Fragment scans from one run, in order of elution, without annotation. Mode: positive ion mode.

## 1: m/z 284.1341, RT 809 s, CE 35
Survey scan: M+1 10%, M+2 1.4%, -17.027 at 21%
m/z RA
87.114 2
105.034 14
124.112 1
134.989 1
149.806 1
152.145 2
163.058 4
180.048 2
238.121 4
239.236 10
241.279 1
241.974 2
242.898 4
244.058 1
260.861 2
265.991 30
266.868 100
268.044 8
269.158 2
275.306 2

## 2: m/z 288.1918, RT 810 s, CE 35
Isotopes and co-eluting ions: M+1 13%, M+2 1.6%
m/z RA
114.148 100
115.154 7
246.959 3
269.034 1
270.065 1
271.090 7

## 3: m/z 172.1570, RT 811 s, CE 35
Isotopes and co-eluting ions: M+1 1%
m/z RA
59.026 6
59.988 13
61.059 2
72.067 90
85.036 4
88.030 8
89.049 89
90.064 61
105.093 1
109.120 2
126.106 49
128.103 10
129.140 3
130.966 100
136.103 7
141.176 4
144.069 11
148.946 14
159.141 33
160.184 1
160.810 2
168.083 4

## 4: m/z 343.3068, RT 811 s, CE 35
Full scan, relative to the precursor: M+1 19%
m/z RA
112.148 1
168.057 2
196.203 3
211.239 4
212.160 6
227.250 46
228.255 9
255.295 34
266.047 1
284.231 100
297.120 2
302.038 3
324.972 5
325.972 1
327.034 1
334.915 2

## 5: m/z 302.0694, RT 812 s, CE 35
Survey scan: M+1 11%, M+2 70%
m/z RA
104.904 2
122.014 100
181.119 16
210.117 1
255.848 3
258.156 4
260.862 8
278.777 2
284.076 6
285.173 1
285.780 2

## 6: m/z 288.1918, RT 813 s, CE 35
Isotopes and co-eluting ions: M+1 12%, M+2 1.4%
m/z RA
114.123 100
115.120 8
225.036 1
242.160 1
243.105 1
246.942 6
247.919 1
269.170 3
270.096 3
271.060 8
273.015 1
278.731 1

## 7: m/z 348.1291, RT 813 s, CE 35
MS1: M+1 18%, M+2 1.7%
m/z RA
123.063 14
151.064 24
169.076 100
180.082 10
186.103 7
235.131 3
258.921 1
275.908 2
277.117 2
295.016 2
330.042 7
330.986 4

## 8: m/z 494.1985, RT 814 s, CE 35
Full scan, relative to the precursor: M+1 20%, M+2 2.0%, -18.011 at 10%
m/z RA
291.015 4
329.242 11
346.993 2
430.803 1
447.803 1
476.162 100

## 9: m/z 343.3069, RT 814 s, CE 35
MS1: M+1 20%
m/z RA
100.107 7
141.042 1
157.203 1
168.169 2
184.214 1
196.082 4
211.142 3
212.246 4
227.254 47
228.199 7
241.173 1
255.266 31
267.296 8
284.243 100
325.114 2

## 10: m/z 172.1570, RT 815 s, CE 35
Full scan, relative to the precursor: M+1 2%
m/z RA
55.037 14
72.050 24
86.032 1
89.038 66
90.125 3
110.992 1
112.906 3
115.043 1
125.020 3
126.050 9
127.102 3
129.155 1
130.093 9
131.080 10
132.035 100
143.843 2
149.866 5
153.159 9
155.141 6
159.171 8
160.155 1
165.816 1

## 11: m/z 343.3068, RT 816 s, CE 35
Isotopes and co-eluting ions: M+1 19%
m/z RA
168.184 3
196.219 5
211.267 2
212.220 3
213.209 4
227.236 47
228.187 6
255.214 32
266.211 2
284.249 100
324.930 1

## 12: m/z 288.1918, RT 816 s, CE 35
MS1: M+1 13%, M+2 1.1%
m/z RA
114.112 100
246.999 1
271.225 2

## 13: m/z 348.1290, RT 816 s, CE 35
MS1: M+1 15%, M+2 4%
m/z RA
123.064 16
151.115 22
169.092 100
180.145 10
185.958 9
235.076 2
259.001 1
275.899 2
277.032 1
295.083 1
306.804 1
330.075 3
330.765 7

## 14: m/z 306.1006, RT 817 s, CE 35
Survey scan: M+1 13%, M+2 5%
m/z RA
144.096 100
265.110 2
288.208 1

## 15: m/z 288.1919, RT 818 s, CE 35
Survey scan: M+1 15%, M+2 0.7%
m/z RA
114.126 100
115.154 7
246.937 2
270.032 1
271.128 3

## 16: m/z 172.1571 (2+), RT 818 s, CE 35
m/z RA
55.148 2
72.169 2
126.209 1
142.701 15
159.174 1
163.668 100
227.220 2
255.135 12
272.249 13
326.263 1

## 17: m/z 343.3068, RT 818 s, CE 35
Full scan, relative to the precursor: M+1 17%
m/z RA
100.128 7
112.136 1
157.098 1
168.212 3
196.091 4
211.141 2
212.180 3
213.266 3
227.278 49
228.244 7
241.176 2
255.282 34
256.249 2
267.256 7
284.274 100
325.161 2

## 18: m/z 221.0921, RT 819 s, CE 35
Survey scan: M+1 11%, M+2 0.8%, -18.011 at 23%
m/z RA
175.138 36
177.133 2
193.113 2
203.103 100
204.094 2

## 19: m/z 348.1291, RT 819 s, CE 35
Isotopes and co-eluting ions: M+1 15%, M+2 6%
m/z RA
123.064 15
151.060 24
169.014 100
180.049 12
186.082 10
234.984 3
258.963 1
275.805 1
277.028 1
295.084 2
303.040 1
330.210 5
330.954 4

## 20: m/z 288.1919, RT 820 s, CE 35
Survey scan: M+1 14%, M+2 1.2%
m/z RA
114.099 100
246.821 3
269.028 1
270.247 2
271.103 4

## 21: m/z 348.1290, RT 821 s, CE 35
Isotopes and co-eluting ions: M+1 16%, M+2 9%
m/z RA
123.031 16
151.081 22
169.053 100
180.169 9
185.985 9
235.065 2
259.083 2
277.020 1
295.123 1
329.934 3
330.845 6

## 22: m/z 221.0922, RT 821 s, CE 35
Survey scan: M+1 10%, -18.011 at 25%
m/z RA
175.092 42
177.064 3
193.075 1
203.115 100
204.102 2

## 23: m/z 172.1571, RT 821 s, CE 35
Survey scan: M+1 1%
m/z RA
73.022 4
84.035 3
86.018 2
89.120 61
90.115 39
97.944 1
108.949 3
110.055 2
120.939 2
121.895 1
126.034 24
129.080 1
131.001 100
132.120 1
136.026 1
149.069 7
151.193 4
155.088 15
165.124 12
166.014 1

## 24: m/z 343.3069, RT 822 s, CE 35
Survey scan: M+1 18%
m/z RA
112.150 1
171.174 1
196.202 3
211.210 2
212.265 2
213.117 3
227.257 35
228.186 9
236.144 1
241.286 4
255.128 28
256.188 3
267.159 7
269.224 3
284.248 100
301.827 1
324.995 6

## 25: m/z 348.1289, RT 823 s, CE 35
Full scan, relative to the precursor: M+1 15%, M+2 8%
m/z RA
123.158 15
151.093 23
169.082 100
170.048 4
180.047 10
186.032 9
235.044 2
258.967 1
277.059 1
295.174 1
303.191 1
307.021 1
329.120 2
330.095 3
330.918 6

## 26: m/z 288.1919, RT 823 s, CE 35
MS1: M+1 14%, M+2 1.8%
m/z RA
114.123 100
246.903 8
270.063 4
271.142 3
273.029 1

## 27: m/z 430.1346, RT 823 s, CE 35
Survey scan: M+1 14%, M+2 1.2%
m/z RA
123.047 2
136.154 9
147.123 5
165.034 25
166.170 5
182.088 100
224.237 10
267.284 2
268.272 5
272.086 3
326.127 2
332.284 2
340.219 2
341.930 2
344.203 7
350.105 6
366.323 1
368.076 9
376.278 3
384.213 18
394.104 21
412.170 45

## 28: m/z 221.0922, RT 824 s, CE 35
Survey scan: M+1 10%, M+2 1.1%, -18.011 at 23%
m/z RA
148.984 1
165.082 3
175.109 40
177.078 10
179.152 1
180.067 2
193.079 6
203.096 100
204.153 3
205.065 3
211.181 2

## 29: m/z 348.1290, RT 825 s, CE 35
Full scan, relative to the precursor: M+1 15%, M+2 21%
m/z RA
123.073 16
151.029 23
152.077 2
168.993 100
170.094 6
180.027 8
186.002 8
217.182 1
235.061 3
275.951 2
277.136 2
295.113 2
301.028 2
301.953 1
302.975 3
306.850 5
328.986 7
329.929 4
330.831 10

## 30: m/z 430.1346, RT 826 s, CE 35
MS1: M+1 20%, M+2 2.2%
m/z RA
123.119 2
147.171 6
165.080 27
166.155 4
182.057 100
224.071 11
231.054 2
267.117 5
268.276 4
272.108 5
326.141 2
332.236 2
342.193 2
344.198 9
350.180 8
366.258 2
368.228 7
376.171 3
384.173 18
386.160 2
394.148 23
412.181 50

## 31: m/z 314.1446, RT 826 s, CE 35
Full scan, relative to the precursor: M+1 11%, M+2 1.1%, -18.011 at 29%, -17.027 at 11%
m/z RA
114.131 1
135.028 45
180.060 2
261.218 1
272.999 5
286.097 3
290.761 1
295.993 25
296.842 100
298.935 1
305.966 1

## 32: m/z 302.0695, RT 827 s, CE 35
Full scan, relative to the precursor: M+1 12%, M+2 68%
m/z RA
105.006 2
122.000 100
181.072 10
210.111 3
230.081 1
242.199 1
256.232 1
258.110 4
260.902 8
278.770 4
282.007 1
283.990 6
285.071 1
286.188 2
287.755 1

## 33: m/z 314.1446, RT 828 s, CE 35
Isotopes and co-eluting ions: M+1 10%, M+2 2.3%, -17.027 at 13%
m/z RA
135.012 44
152.117 1
180.115 1
267.952 1
269.240 3
271.779 3
272.899 5
274.042 2
286.100 2
295.087 5
295.983 14
296.827 100
297.920 2

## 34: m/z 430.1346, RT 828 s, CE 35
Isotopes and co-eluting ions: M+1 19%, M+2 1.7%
m/z RA
147.193 5
165.048 26
166.137 5
178.173 2
182.095 100
224.234 11
267.133 6
268.109 7
272.103 7
290.235 1
326.309 2
332.305 2
342.190 1
344.065 9
350.115 7
368.213 7
376.112 3
384.134 16
386.198 4
388.715 1
394.121 22
412.141 40

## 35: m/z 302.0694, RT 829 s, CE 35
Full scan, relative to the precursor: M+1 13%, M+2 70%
m/z RA
105.065 2
122.059 100
181.058 13
256.101 2
258.160 2
260.869 9
278.828 3
284.003 6
285.247 2
286.241 1

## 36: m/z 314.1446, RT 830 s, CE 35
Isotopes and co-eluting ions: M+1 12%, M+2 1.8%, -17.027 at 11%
m/z RA
135.002 54
152.123 1
180.136 2
250.004 1
250.975 1
267.185 1
268.018 2
269.027 2
271.908 3
272.927 7
274.082 2
286.186 1
294.912 3
296.219 45
296.932 100
297.886 3

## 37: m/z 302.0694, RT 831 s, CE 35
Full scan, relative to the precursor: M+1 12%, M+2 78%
m/z RA
105.069 1
122.030 100
181.125 11
258.047 4
260.911 5
283.844 1

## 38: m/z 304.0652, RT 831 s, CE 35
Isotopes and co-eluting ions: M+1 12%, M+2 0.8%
m/z RA
107.076 1
113.150 1
122.052 2
124.019 100
175.173 5
181.118 11
229.268 1
262.905 3
280.781 1
286.155 3
286.992 3
288.123 2

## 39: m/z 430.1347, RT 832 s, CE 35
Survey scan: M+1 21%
m/z RA
136.050 6
165.081 20
166.007 5
182.119 100
224.118 17
268.318 14
272.139 6
332.087 4
340.749 2
342.115 13
344.058 9
350.313 9
359.769 2
366.201 5
367.167 3
368.263 8
384.167 17
386.253 4
388.992 2
394.143 20
412.136 61
412.821 4

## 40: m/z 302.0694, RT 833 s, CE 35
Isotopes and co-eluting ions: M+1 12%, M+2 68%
m/z RA
105.036 1
122.013 100
123.017 3
181.058 12
238.910 1
255.050 1
256.128 1
257.026 2
258.146 3
260.252 2
260.995 4
262.008 1
278.829 1
282.919 2
283.992 3
285.106 4
286.176 1
287.004 4

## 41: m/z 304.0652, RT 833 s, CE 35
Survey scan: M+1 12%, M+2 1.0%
m/z RA
107.115 2
123.974 100
175.117 2
181.102 15
229.242 1
262.906 5
286.174 4
287.118 1
288.083 2

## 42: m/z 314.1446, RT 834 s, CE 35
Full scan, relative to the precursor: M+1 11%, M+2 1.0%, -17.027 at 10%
m/z RA
114.146 5
134.970 44
152.148 1
180.220 3
226.155 1
249.147 4
268.109 2
269.023 8
272.909 32
276.332 1
282.937 1
284.279 1
286.006 11
286.686 1
292.325 3
296.074 68
296.962 100
298.024 2
298.982 2
302.740 2
304.931 2
306.740 2

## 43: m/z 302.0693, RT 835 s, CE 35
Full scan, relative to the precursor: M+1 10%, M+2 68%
m/z RA
105.131 2
122.003 100
123.135 4
169.184 2
181.137 14
204.118 10
217.168 2
238.990 2
254.980 3
256.033 2
256.996 4
258.182 4
260.017 5
260.892 7
261.914 4
278.748 2
282.335 2
283.107 6
284.174 7
285.093 8
286.283 3
287.120 9

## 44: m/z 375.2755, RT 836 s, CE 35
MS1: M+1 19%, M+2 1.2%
m/z RA
260.156 42
288.287 13
316.199 100

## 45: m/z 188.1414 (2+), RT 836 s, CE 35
m/z RA
58.074 22
59.123 25
60.100 12
107.065 100
108.094 5
126.202 34
147.107 6
158.644 13
160.076 8
170.054 9
179.565 19
210.154 74
211.268 7
217.172 21
218.243 6
232.214 45
302.259 68
303.297 9
304.292 10
316.224 36
317.222 28
318.227 7

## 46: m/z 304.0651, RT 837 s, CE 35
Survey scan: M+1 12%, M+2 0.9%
m/z RA
107.097 1
113.071 5
122.111 1
124.091 100
175.121 3
181.086 16
205.169 4
206.165 2
232.126 2
235.138 1
241.177 1
245.201 3
258.179 3
264.110 1
274.158 2
280.714 2
283.291 1
286.023 18
287.111 4
288.134 12
294.720 2

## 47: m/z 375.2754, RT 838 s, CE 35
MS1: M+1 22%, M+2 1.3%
m/z RA
232.235 1
260.207 43
261.258 7
288.267 14
289.315 2
316.218 100
317.225 19

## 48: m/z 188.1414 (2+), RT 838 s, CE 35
m/z RA
58.087 27
59.058 26
60.089 16
107.054 100
108.136 5
126.178 36
158.613 9
179.650 19
210.159 76
211.200 8
217.173 21
218.233 6
232.210 48
233.196 8
260.187 4
302.240 73
303.275 16
304.250 11
305.298 4
316.274 41
317.307 29
318.378 9

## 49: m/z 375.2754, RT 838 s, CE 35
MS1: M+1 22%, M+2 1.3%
m/z RA
233.178 1
260.160 19
261.178 36
288.283 6
289.312 14
317.248 100

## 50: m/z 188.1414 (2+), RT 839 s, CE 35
m/z RA
58.053 27
59.068 23
60.053 12
107.090 100
108.068 5
126.090 35
127.097 4
158.715 7
179.742 17
210.182 79
211.259 11
217.185 23
218.157 5
232.198 40
233.209 7
260.268 4
302.253 65
303.241 13
304.371 8
316.316 33
317.303 26
318.315 9

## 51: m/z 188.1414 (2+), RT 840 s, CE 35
m/z RA
58.045 26
59.068 27
60.161 10
107.110 100
124.980 5
126.141 33
146.003 19
158.700 9
179.584 10
180.642 8
210.163 71
211.258 17
217.177 18
218.306 7
232.187 44
233.272 7
302.251 72
303.310 14
304.278 7
316.301 39
317.213 27
318.299 9

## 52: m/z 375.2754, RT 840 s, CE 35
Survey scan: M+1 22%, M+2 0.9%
m/z RA
232.306 1
244.335 1
260.199 39
288.263 14
316.212 100

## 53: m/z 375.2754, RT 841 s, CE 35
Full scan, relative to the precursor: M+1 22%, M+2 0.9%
m/z RA
260.296 28
261.183 30
288.300 6
316.240 43
317.253 100

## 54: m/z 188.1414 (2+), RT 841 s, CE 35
m/z RA
58.076 23
59.086 23
60.154 13
72.152 4
107.143 100
108.163 8
126.146 40
158.811 7
160.044 3
179.835 13
210.192 81
211.350 11
217.177 23
218.211 9
232.204 49
233.236 8
302.242 77
303.237 13
304.267 12
316.307 38
317.228 33
318.300 10

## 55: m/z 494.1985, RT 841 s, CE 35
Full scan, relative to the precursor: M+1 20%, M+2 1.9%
m/z RA
291.117 5
329.105 9
347.142 7
476.109 100

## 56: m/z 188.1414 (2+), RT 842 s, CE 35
m/z RA
58.074 26
59.047 27
60.061 12
107.035 100
108.197 7
126.107 35
127.231 5
146.066 9
179.697 6
210.170 77
211.313 7
217.280 17
218.153 6
232.181 46
233.198 9
260.179 5
302.235 68
303.317 11
304.238 11
316.269 32
317.209 24
318.257 8

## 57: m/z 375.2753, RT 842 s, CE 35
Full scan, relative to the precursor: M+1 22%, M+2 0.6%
m/z RA
232.202 1
244.297 1
260.172 43
288.336 15
316.195 100

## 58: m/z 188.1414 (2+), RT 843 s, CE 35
m/z RA
58.162 23
59.152 23
60.090 10
72.135 3
107.084 100
108.121 7
126.184 35
158.662 3
168.096 3
179.842 5
210.189 70
211.171 9
217.114 17
218.218 8
232.199 46
233.336 5
302.242 57
303.294 11
304.366 8
316.221 36
317.217 25
318.171 8

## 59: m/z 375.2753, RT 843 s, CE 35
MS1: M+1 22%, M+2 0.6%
m/z RA
260.230 19
261.184 35
288.245 4
289.316 14
317.250 100

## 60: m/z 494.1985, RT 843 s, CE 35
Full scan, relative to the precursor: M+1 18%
m/z RA
291.261 4
329.063 9
347.100 5
458.206 1
476.123 100

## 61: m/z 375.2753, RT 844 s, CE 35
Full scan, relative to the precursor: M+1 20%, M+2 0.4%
m/z RA
244.242 1
260.223 43
261.156 6
288.270 14
289.285 2
316.268 100
317.342 18

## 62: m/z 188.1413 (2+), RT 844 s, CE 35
m/z RA
58.097 23
59.062 27
60.137 13
72.083 3
107.037 100
108.004 6
126.109 33
158.671 5
179.676 7
210.167 79
211.206 4
217.215 20
218.184 4
232.217 45
233.147 5
260.211 4
302.199 77
303.240 11
304.361 10
316.264 41
317.219 29
318.270 9

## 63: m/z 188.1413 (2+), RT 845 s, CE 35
m/z RA
58.073 23
59.057 26
60.073 13
72.000 3
107.068 100
108.128 9
126.116 33
127.167 3
168.181 5
179.875 7
210.166 68
211.231 11
217.270 15
218.304 7
232.193 47
233.262 5
302.198 69
303.260 11
304.321 9
316.286 37
317.219 32
318.341 10

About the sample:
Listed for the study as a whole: Physcomitrium patens, blank sample
MS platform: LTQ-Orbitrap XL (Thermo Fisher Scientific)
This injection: organism: Physcomitrium patens; treatment: 34S treatment; tissue: gametophore
Dataset: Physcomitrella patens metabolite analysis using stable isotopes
